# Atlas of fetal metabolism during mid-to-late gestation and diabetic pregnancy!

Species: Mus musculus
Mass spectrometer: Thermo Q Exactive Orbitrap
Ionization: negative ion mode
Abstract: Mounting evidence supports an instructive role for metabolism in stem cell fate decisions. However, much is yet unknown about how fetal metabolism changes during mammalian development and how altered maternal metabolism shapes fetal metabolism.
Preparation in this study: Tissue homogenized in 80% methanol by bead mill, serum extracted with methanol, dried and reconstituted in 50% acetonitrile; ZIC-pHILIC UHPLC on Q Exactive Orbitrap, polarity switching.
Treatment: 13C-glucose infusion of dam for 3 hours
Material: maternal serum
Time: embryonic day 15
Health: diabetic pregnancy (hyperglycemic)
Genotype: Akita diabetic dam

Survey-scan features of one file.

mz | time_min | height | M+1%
251.946 | 14.96 | 3.5e4 | -
312.902 | 14.96 | 1.8e4 | -
526.846 | 14.96 | 1.3e4 | -
358.891 | 14.96 | 1.2e4 | -
406.901 | 15.03 | 1.7e5 | 22
206.045 | 15.03 | 1.1e5 | -
436.868 | 15.03 | 1.5e4 | -
210.925 | 15.03 | 1.5e4 | -
173.956 | 15.08 | 6.5e4 | -
316.881 | 15.08 | 1.8e4 | -
372.913 | 15.08 | 1.5e4 | -
514.800 | 15.08 | 1.2e4 | -
271.986 | 15.08 | 1.1e4 | -
94.991 | 15.14 | 4.5e5 | -
328.924 | 15.14 | 2.9e5 | -
392.862 | 15.14 | 7.9e4 | 20
235.952 | 15.14 | 4.3e4 | -
315.884 | 15.14 | 3.0e4 | -
252.943 | 15.14 | 2.6e4 | -
250.947 | 15.20 | 3.4e5 | -
332.895 | 15.20 | 7.5e4 | -
154.958 | 15.20 | 6.0e4 | -
370.851 | 15.20 | 2.6e4 | -
154.971 | 15.20 | 2.3e4 | -
94.954 | 15.20 | 2.2e4 | -
316.043 | 15.20 | 2.2e4 | -
114.950 | 15.20 | 1.9e4 | -
198.948 | 15.20 | 1.8e4 | -
215.046 | 15.20 | 1.7e4 | -
292.915 | 15.20 | 1.6e4 | -
354.902 | 15.20 | 1.5e4 | -
356.865 | 15.20 | 1.3e4 | -
156.947 | 15.20 | 1.1e4 | -
330.921 | 15.26 | 2.7e4 | -
232.936 | 15.26 | 1.6e4 | -
200.002 | 15.26 | 1.5e4 | -
234.925 | 15.26 | 1.3e4 | -
314.885 | 15.32 | 1.7e5 | -
154.946 | 15.32 | 8.6e4 | -
182.974 | 15.32 | 3.5e4 | -
94.955 | 15.32 | 1.8e4 | -
330.912 | 15.32 | 1.5e4 | -
630.776 | 15.32 | 1.2e4 | -
174.966 | 15.32 | 1.1e4 | -
412.861 | 15.32 | 1.1e4 | -
274.918 | 15.32 | 1.0e4 | -
172.969 | 15.38 | 2.6e5 | -
174.953 | 15.38 | 5.2e4 | -
185.024 | 15.38 | 2.8e4 | -
95.004 | 15.38 | 2.4e4 | -
234.931 | 15.38 | 2.1e4 | -
120.011 | 15.38 | 2.0e4 | -
256.915 | 15.38 | 1.6e4 | -
408.900 | 15.38 | 1.4e4 | -
525.971 | 15.38 | 1.3e4 | -
456.825 | 15.38 | 1.2e4 | -
348.869 | 15.38 | 1.1e4 | -
447.994 | 15.38 | 1.1e4 | -
416.831 | 15.44 | 2.6e4 | -
270.892 | 15.44 | 2.3e4 | -
352.894 | 15.44 | 2.2e4 | -
220.886 | 15.44 | 1.6e4 | -
232.948 | 15.44 | 1.6e4 | -
492.832 | 15.44 | 1.2e4 | -
256.901 | 15.44 | 1.2e4 | -
414.843 | 15.50 | 6.6e4 | -
182.946 | 15.50 | 3.1e4 | -
498.825 | 15.50 | 2.8e4 | -
276.925 | 15.50 | 1.8e4 | -
430.817 | 15.50 | 1.3e4 | -
352.840 | 15.50 | 1.2e4 | -
184.942 | 15.50 | 1.1e4 | -
290.028 | 15.55 | 5.1e4 | -
436.825 | 15.55 | 3.7e4 | -
156.953 | 15.55 | 2.7e4 | -
255.918 | 15.55 | 2.7e4 | -
536.781 | 15.55 | 1.6e4 | -
173.969 | 15.55 | 1.4e4 | -
336.867 | 15.62 | 7.2e4 | -
182.942 | 15.62 | 1.6e4 | -
338.900 | 15.62 | 1.1e4 | -
194.951 | 15.67 | 1.5e5 | -
354.877 | 15.67 | 1.1e5 | -
158.942 | 15.67 | 7.9e4 | -
280.881 | 15.67 | 1.4e4 | -
378.857 | 15.67 | 1.4e4 | -
337.866 | 15.67 | 1.2e4 | -
254.918 | 15.73 | 2.3e5 | -
420.851 | 15.73 | 2.1e4 | -
327.984 | 15.73 | 1.5e4 | -
498.796 | 15.73 | 1.3e4 | -
253.079 | 15.73 | 1.2e4 | -
184.926 | 15.73 | 1.1e4 | -
96.976 | 15.79 | 7.1e4 | -
294.910 | 15.79 | 5.8e4 | -
184.935 | 15.79 | 2.2e4 | -
176.940 | 15.79 | 2.1e4 | -
415.843 | 15.79 | 1.8e4 | -
392.833 | 15.79 | 1.7e4 | -
260.879 | 15.79 | 1.3e4 | -
